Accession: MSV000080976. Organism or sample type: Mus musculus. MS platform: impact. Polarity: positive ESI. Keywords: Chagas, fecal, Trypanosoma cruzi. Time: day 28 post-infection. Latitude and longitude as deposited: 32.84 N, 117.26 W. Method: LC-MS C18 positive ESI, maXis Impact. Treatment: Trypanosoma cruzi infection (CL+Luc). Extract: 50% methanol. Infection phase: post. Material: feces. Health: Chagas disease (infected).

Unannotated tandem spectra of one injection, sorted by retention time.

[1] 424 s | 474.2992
474.301 100
438.292 42
438.793 24
165.097 23
131.077 7
439.293 7
139.030 6
205.124 5
147.122 5
133.109 5
201.101 4
152.034 4
451.276 4
201.008 4

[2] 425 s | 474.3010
474.302 100
438.290 35
438.795 26
165.096 11
439.297 7
230.121 5
201.102 4
131.077 4
205.128 4
95.092 3
109.106 3
181.088 3
139.029 3
203.115 3

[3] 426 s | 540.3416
540.340 100
504.332 8
504.833 3
511.335 2
175.137 2
505.332 2
131.078 2
537.341 2
497.362 2
507.503 2
117.097 1
538.348 1
303.147 1
371.246 1

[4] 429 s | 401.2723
151.081 100
191.112 31
205.126 12
152.085 10
177.099 8
149.139 7
135.123 7
123.086 6
95.092 6
353.202 5
107.093 5
109.109 5
192.116 4
135.085 4

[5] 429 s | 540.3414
540.341 100
497.363 24
504.329 6
498.364 5
131.077 3
497.303 3
511.339 3
189.083 3
477.268 3
159.107 3
504.841 3
538.283 3
371.237 2
107.090 2

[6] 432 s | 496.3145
496.315 100
467.310 5
467.812 3
389.218 2
451.275 2
477.294 2
184.077 2
493.283 2
460.804 1
460.295 1
435.241 1
447.276 1
135.123 1
223.112 1

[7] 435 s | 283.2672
135.123 100
121.108 99
107.092 98
95.093 94
149.138 89
93.077 85
83.093 85
97.108 76
97.071 59
109.107 55
81.077 55
125.102 51
69.078 42
163.154 40

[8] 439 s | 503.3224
503.322 100
467.313 54
467.815 25
468.316 11
501.355 9
131.076 6
500.381 5
194.110 3
201.099 3
223.132 2
451.283 2
429.287 2
230.119 2
475.313 2

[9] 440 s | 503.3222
503.323 100
467.312 42
467.814 33
468.317 9
131.078 6
501.352 5
500.381 3
259.141 3
201.101 3
230.120 3
389.251 2
403.243 1
313.200 1
117.097 1

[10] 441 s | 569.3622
569.362 100
165.096 3
533.351 3
540.356 3
533.854 2
175.140 2
103.046 2
540.865 2
131.076 1
303.145 1
361.186 1
535.309 1
419.227 1
117.097 1

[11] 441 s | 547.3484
547.348 100
511.336 3
117.099 3
518.344 3
375.198 2
518.848 2
433.242 2
545.370 2
505.323 2
491.280 2
487.285 2
317.160 2
175.137 1
523.333 1

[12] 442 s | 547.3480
547.348 100
511.338 4
518.346 2
491.289 2
117.096 2
103.046 2
184.076 1
375.205 1
518.843 1
545.364 1
175.140 1
433.241 1
523.331 1
487.280 1

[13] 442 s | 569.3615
569.362 100
533.353 4
533.853 3
117.097 3
165.098 2
540.360 2
175.139 2
419.226 2
361.186 2
535.308 2
131.075 1
103.050 1
477.266 1
540.857 1

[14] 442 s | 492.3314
131.077 100
103.083 41
461.277 31
447.287 27
81.078 25
385.227 25

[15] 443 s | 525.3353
525.335 100
184.079 43
104.114 9
496.330 6
341.310 5
185.081 4
506.366 3
496.832 3
389.218 3
86.103 2
125.006 2
497.336 2
447.293 2
166.067 2

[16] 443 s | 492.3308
131.076 100
489.334 40
165.098 32
327.182 25
107.093 25

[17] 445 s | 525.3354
525.336 100
184.079 22
104.113 4
496.831 4
496.332 4
117.098 3
341.309 2
447.257 2
497.338 2
125.004 2
489.826 2
117.060 2
331.172 1
489.318 1

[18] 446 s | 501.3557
501.356 100
499.374 30
467.314 25
467.819 11
131.077 8
468.316 5
87.045 5
498.364 4
208.100 4
230.120 3
498.311 3

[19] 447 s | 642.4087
642.407 100
606.397 20
606.900 13
131.076 13
357.234 7
339.225 5
607.401 4
375.240 4
343.228 4
358.240 3
639.484 3
103.083 2
346.276 2
469.373 2

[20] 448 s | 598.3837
598.382 100
562.372 23
562.875 14
131.076 13
563.374 5
103.082 3
299.257 2
279.235 2
175.140 2
230.119 2
385.229 2
201.100 1
569.374 1
117.097 1

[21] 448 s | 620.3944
620.397 100
584.385 19
584.885 12
131.075 11
585.395 7
371.214 4
117.100 3
353.204 2
321.238 2
175.136 2
247.159 2
540.020 2
585.884 2
103.080 1

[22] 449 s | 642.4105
642.411 100
606.397 8
606.903 5
131.076 5
607.398 4
175.137 4
613.412 3
117.095 3
346.273 1
639.379 1
313.208 1
606.856 1
279.237 1
357.242 1

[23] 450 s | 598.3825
598.382 100
562.370 11
562.873 8
131.076 5
563.375 3
117.097 2
103.082 2
569.376 2
81.039 1
545.365 1
389.258 1
299.255 1
562.668 1
123.123 1

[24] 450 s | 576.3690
576.368 100
540.357 19
131.076 12
540.861 10
541.364 6
117.098 4
175.139 2
103.083 2
573.375 2
574.366 1
233.178 1
265.048 1
574.312 1

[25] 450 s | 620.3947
620.394 100
584.387 6
584.887 5
131.076 4
117.097 3
175.140 3
585.388 3
201.100 2
591.385 2
617.405 2
617.373 1
429.283 1
389.261 1
405.215 1

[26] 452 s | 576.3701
576.369 100
540.359 5
540.865 4
117.097 4
547.865 3
175.139 3
131.076 2
547.364 2
317.156 2
541.361 2
375.207 2
573.347 1
255.160 1
491.287 1

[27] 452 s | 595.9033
562.376 100
562.871 84
569.382 76
117.096 73
131.076 72
569.882 66
175.139 65
593.356 49
477.270 46
419.227 45
594.349 37
592.387 37
157.106 36
361.185 34

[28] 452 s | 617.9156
614.404 100
584.383 95
616.333 88
117.096 84
131.075 82
591.386 71
614.914 55
584.885 49
405.216 47
233.180 47
579.338 44
592.399 43
175.138 42
591.895 40

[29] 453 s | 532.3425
532.343 100
496.333 44
496.833 29
497.333 8
131.076 7
117.096 2
496.777 2
389.258 2
371.246 2
230.121 2
103.084 1
175.136 1
385.221 1
497.818 1

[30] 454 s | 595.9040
117.097 100
569.383 68
562.376 66
175.137 60
535.310 54
562.877 49
103.046 47
419.225 46
593.349 42
477.270 40
361.186 40
592.395 39
569.883 37
87.053 27

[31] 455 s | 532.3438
532.343 100
496.333 42
496.834 24
497.340 8
131.076 6
201.100 2
259.142 2
117.097 2
223.132 2
175.136 2
467.321 2
497.836 2
530.356 1
496.764 1

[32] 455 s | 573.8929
117.098 100
547.366 89
549.328 75
175.138 67
375.203 58
433.243 52
540.358 43
131.077 42
157.130 37
547.868 32
313.201 31
389.251 30
317.159 29
491.288 28

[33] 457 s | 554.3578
554.356 100
525.358 4
525.848 3
447.254 2
505.299 2
87.054 2
518.350 2
519.345 2
313.275 2
331.177 2
117.098 1
511.277 1
389.213 1
157.128 1

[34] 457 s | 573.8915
117.097 100
547.369 88
433.240 79
375.203 70
540.353 68
549.325 64
540.857 56
547.867 49
491.279 46
115.082 45
161.085 41
131.077 40
253.216 37
571.387 37

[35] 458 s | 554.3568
554.356 100
525.352 6
525.858 2
131.077 2
117.098 2
313.201 1
505.298 1
117.061 1
518.850 1
518.348 1
389.212 1
447.258 1
389.253 1
526.354 1

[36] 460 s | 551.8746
525.356 100
525.856 87
389.216 60
117.097 56
447.261 37
233.178 36
331.174 35
518.343 32
505.300 32
117.058 30
175.139 29
131.076 24
281.154 24
99.088 17

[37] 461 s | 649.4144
649.417 100
131.077 18
613.405 15
613.907 12
335.258 8
614.409 5
132.081 3
233.180 3
117.097 3
103.081 3
647.442 2
189.118 2
645.892 2
336.261 2

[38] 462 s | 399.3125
399.310 100
337.208 39
338.217 6
397.229 6
307.200 5
373.195 5
319.196 4
369.232 4
95.095 4
397.317 3

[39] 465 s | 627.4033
627.403 100
117.097 4
175.138 2
598.398 2
317.180 2
535.314 2
419.229 2
593.350 2
591.396 2
313.202 1
598.898 1
157.108 1
131.076 1
591.892 1

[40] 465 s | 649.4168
649.415 100
335.257 5
620.414 4
117.097 4
175.138 4
613.407 2
131.076 2
647.441 2
331.212 2
347.170 2
405.210 2
637.379 2
620.915 2
313.205 2

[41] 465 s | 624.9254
622.031 100
175.139 41
598.400 38
591.397 31
117.097 31
621.414 30
361.187 30
598.903 30
477.269 26
593.356 24
103.044 22
535.308 21
233.177 18
389.254 17

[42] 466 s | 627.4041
627.403 100
117.097 3
361.186 2
419.229 2
598.404 2
103.046 2
593.357 2
477.267 2
591.395 2
233.181 1
598.901 1
175.138 1
535.314 1
389.255 1

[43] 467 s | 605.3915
605.391 100
117.097 3
175.139 2
549.328 2
576.889 2
576.390 2
433.246 2
375.204 2
165.097 2
233.180 2
103.045 1
569.380 1
131.076 1
317.158 1

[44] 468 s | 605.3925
605.391 100
576.893 3
117.097 3
433.241 2
103.045 2
375.200 2
313.207 2
175.140 2
576.387 2
157.129 2
491.284 1
317.163 1
603.411 1
165.097 1

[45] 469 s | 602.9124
117.098 100
175.140 96
576.890 94
576.393 81
599.402 76
103.045 71
375.199 69
549.323 61
491.290 60
389.257 56
433.237 55
569.382 47
331.211 37
157.114 36

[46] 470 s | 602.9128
599.398 100
599.912 63
491.283 62
375.209 43
576.390 41
569.375 40
233.180 38
117.099 36
576.880 31
317.156 30
433.240 30
115.081 30
331.208 28
103.047 25

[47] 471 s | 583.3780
583.378 100
554.375 6
175.138 3
117.099 3
554.878 2
331.178 2
389.219 1
447.262 1
145.092 1
563.343 1
555.378 1
555.876 1
331.210 1
505.304 1

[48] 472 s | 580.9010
554.374 100
554.879 85
447.257 71
563.339 67
175.140 66
117.098 54
389.215 53
117.062 51
389.252 42
331.177 39
579.350 36
505.304 35
233.177 33
145.093 33

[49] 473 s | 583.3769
583.377 100
554.874 5
554.379 3
117.099 3
505.304 2
389.215 2
331.179 2
447.259 2
339.293 2
389.248 2
117.062 1
563.341 1
371.247 1
555.381 1

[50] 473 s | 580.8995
554.372 100
389.219 55
117.097 49
554.871 49
563.341 38
447.256 36
117.061 34
505.301 31
577.392 28
577.893 24
131.076 24
175.101 20
175.138 20
255.164 18

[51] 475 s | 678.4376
678.436 100
175.137 5
117.097 4
131.078 4
676.415 4
233.176 2
389.250 2
642.930 2
642.417 2
649.431 2
157.130 2
521.295 2
675.422 2
103.082 2

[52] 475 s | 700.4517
700.450 100
117.097 5
175.139 4
233.181 3
103.046 2
131.076 2
681.400 2
389.254 2
391.200 2
671.443 2
313.202 2
623.362 2
565.319 1
157.110 1

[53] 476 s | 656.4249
656.424 100
117.098 4
175.138 3
620.415 3
233.183 2
477.270 2
131.076 2
103.046 2
361.186 2
620.918 2
627.923 1
627.423 1
291.214 1
157.128 1

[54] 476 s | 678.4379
678.438 100
103.046 4
117.097 3
649.435 3
175.139 2
642.418 2
463.255 2
637.381 2
233.181 2
157.128 2
649.943 2
99.086 2
521.294 2
131.076 1

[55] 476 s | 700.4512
700.450 100
117.097 6
157.110 3
175.139 3
233.181 3
565.324 3
186.128 2
623.363 2
331.213 2
391.199 2
99.088 2
371.241 2
671.446 2
449.238 2

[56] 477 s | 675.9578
117.098 100
672.449 100
175.138 70
233.177 58
157.128 56
103.045 42
672.962 34
637.371 32
186.129 32
405.212 31
463.257 28
649.432 28
642.421 25
579.339 25

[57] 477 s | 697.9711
694.462 100
694.964 58
117.096 47
175.140 30
693.956 30
695.464 28
186.128 19
671.450 16
681.402 16
367.198 16
333.149 15
313.204 15
233.179 15
671.952 13

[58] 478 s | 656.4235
656.424 100
117.097 4
175.137 3
627.424 2
419.228 2
651.388 2
593.348 2
361.187 2
103.046 1
389.252 1
233.181 1
157.128 1
477.270 1
99.087 1

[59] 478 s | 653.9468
117.098 100
175.138 73
233.180 69
103.045 62
650.439 56
627.918 52
593.348 50
477.271 50
627.425 44
419.232 44
651.391 40
99.089 39
157.108 37
535.309 36

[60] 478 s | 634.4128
634.411 100
117.098 5
605.406 3
175.138 3
549.328 2
605.912 2
233.178 2
433.242 2
607.370 2
115.080 1
375.203 1
157.128 1
103.045 1
598.398 1

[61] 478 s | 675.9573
672.452 100
117.096 58
175.138 57
672.950 55
103.044 30
521.289 27
463.256 25
649.438 25
405.208 24
157.128 23
389.251 21
249.141 19
649.929 19
347.169 18

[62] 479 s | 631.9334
117.099 100
175.139 74
605.412 61
491.285 43
103.045 39
233.179 38
157.110 37
433.242 36
87.052 35
607.377 31
605.908 29
317.160 28
628.419 28
375.202 24

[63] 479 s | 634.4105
634.412 100
491.282 3
117.097 3
375.201 3
433.244 3
605.408 2
103.046 2
175.138 2
607.369 2
549.320 2
605.908 2
389.251 1
99.087 1
161.087 1

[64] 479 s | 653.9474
117.098 100
650.435 79
175.139 52
419.230 50
651.392 49
627.423 48
361.187 45
627.928 40
593.350 40
651.434 36
389.253 36
313.201 35
157.126 34
477.276 31

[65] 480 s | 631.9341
117.096 100
175.137 87
433.242 60
605.406 60
375.205 52
607.362 47
549.324 36
491.280 36
317.161 36
103.046 31
605.916 31
389.251 30
447.290 29
115.082 28

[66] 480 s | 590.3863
590.384 100
554.373 37
554.873 24
555.377 11
131.076 6
117.095 5
175.139 4
505.338 3
313.203 2
389.252 2
157.110 2
588.338 2
447.296 2
327.178 2

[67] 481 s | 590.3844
590.382 100
554.373 54
554.876 27
555.378 13
131.076 7
117.097 5
313.204 4
343.167 3
175.140 2
587.357 2
588.399 2
133.091 2
389.253 2
505.344 2

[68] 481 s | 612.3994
612.399 100
117.098 4
175.139 4
131.075 3
576.390 3
584.396 3
233.178 2
576.881 2
583.392 2
331.215 2
87.052 2
389.218 2
447.255 2
583.893 2

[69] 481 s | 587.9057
554.373 100
554.874 63
131.077 19
555.377 16
117.097 12
115.082 10
584.382 9
175.138 8
108.093 8
103.081 8
584.877 7
505.328 7
313.207 6
585.384 6

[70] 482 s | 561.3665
561.364 100
559.384 52
525.355 39
525.856 22
526.361 10
117.097 9
389.258 8
131.076 5
526.849 5
559.296 5
481.261 4
313.203 4
400.846 4
331.207 3

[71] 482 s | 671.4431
671.447 100
131.077 14
634.408 13
634.913 11
667.922 8
175.136 6
117.097 6
668.418 6
157.110 5
87.051 4
669.422 4
233.178 4
405.219 2
186.126 2

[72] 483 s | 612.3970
612.397 100
583.898 4
583.392 4
175.137 3
117.097 3
389.215 2
447.258 2
584.401 2
117.059 2
505.293 2
313.196 1
157.126 1
447.293 1
563.358 1

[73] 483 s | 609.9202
583.394 100
117.097 59
175.137 52
606.725 41
389.216 41
607.054 36
447.258 31
233.179 31
583.897 30
99.088 30
157.107 29
505.295 26
563.353 24
607.388 23

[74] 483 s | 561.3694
561.364 100
559.383 55
525.354 39
525.854 34
526.362 10
447.298 8
117.099 6
389.252 5
461.273 5
175.139 5
331.212 4
484.290 4
519.317 4
313.203 4

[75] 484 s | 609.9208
583.396 100
583.904 49
447.263 43
175.136 42
117.099 38
389.221 32
505.303 29
584.399 26
563.335 25
157.127 22
331.212 21
117.059 18
606.409 17
331.176 17

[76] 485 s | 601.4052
337.208 100
319.196 25
447.258 25
338.213 19
389.217 16
117.061 15
505.298 14
325.215 14
355.219 13
117.098 13
598.384 12
564.341 9
233.180 9
563.341 8

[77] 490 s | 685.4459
685.445 100
117.098 6
175.138 4
651.393 2
477.272 2
361.188 2
419.230 2
389.253 2
593.353 2
103.046 2
233.179 2
656.443 2
99.088 2
535.309 2

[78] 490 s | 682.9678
117.098 100
175.138 82
593.354 55
679.459 51
233.178 50
535.307 49
477.272 39
656.436 37
389.252 36
651.398 36
419.231 34
157.110 33
186.129 30
103.046 29

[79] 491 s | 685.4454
685.445 100
117.097 4
175.138 4
651.394 3
535.315 3
389.253 2
233.181 2
656.446 2
419.230 2
361.186 2
447.290 2
477.269 2
103.044 2
331.211 2

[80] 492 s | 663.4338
663.431 100
117.097 3
175.138 3
103.045 3
433.246 2
389.251 2
607.368 2
375.202 2
233.180 2
99.087 2
161.087 2
317.161 2
331.213 2
549.321 2

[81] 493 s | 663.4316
663.432 100
117.097 4
549.323 3
433.243 3
491.284 2
661.470 2
175.138 2
375.199 2
103.046 2
447.293 2
389.253 2
634.432 2
607.370 2
233.178 2

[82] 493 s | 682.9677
679.459 100
679.958 65
117.097 35
175.138 34
233.180 25
678.944 18
651.395 18
371.247 17
680.459 17
313.202 15
593.355 14
656.942 14
157.113 14
108.092 13

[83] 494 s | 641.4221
641.419 100
612.417 5
117.097 5
175.136 4
505.304 3
612.922 3
621.386 3
389.252 3
389.215 2
233.176 2
117.061 2
371.243 2
157.125 2
99.087 2

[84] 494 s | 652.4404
337.274 100
649.420 70
117.097 60
648.921 47
175.137 46
375.199 39
157.127 39
649.915 38
433.239 36
619.412 36
650.414 34
161.086 29
650.071 27
103.046 24

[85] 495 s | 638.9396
117.097 100
612.921 59
175.138 56
117.062 50
612.416 43
447.260 42
389.217 39
635.421 36
233.179 31
505.303 27
115.081 25
331.210 21
637.383 21
563.336 20

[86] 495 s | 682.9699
679.460 100
679.961 37
117.098 28
131.078 22
680.458 17
678.959 17
175.139 15
103.047 13
681.411 11
186.130 10
157.128 9
361.194 9
656.946 9
157.111 8

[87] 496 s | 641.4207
641.419 100
612.413 4
117.097 4
563.343 3
612.914 3
175.138 2
389.217 2
447.259 2
621.388 2
117.062 2
505.297 2
389.255 1
331.175 1
613.419 1

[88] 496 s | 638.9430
117.098 100
612.421 90
175.138 66
389.212 52
612.922 52
447.260 46
389.253 45
313.199 45
117.060 41
636.071 41
157.112 39
447.294 38
621.385 35
505.299 35

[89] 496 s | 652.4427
649.419 100
117.098 59
649.907 54
650.074 49
337.276 45
175.139 42
650.411 38
433.255 34
157.111 30
233.180 29
648.918 29
491.277 27
549.324 26
447.293 24

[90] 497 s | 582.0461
582.042 100
447.294 17
389.253 15
313.199 14
117.096 13
563.377 12
175.140 10
331.215 10
580.042 8
505.340 7
519.322 7
481.265 7
539.310 7
371.237 6

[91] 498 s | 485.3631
485.362 100
483.386 16
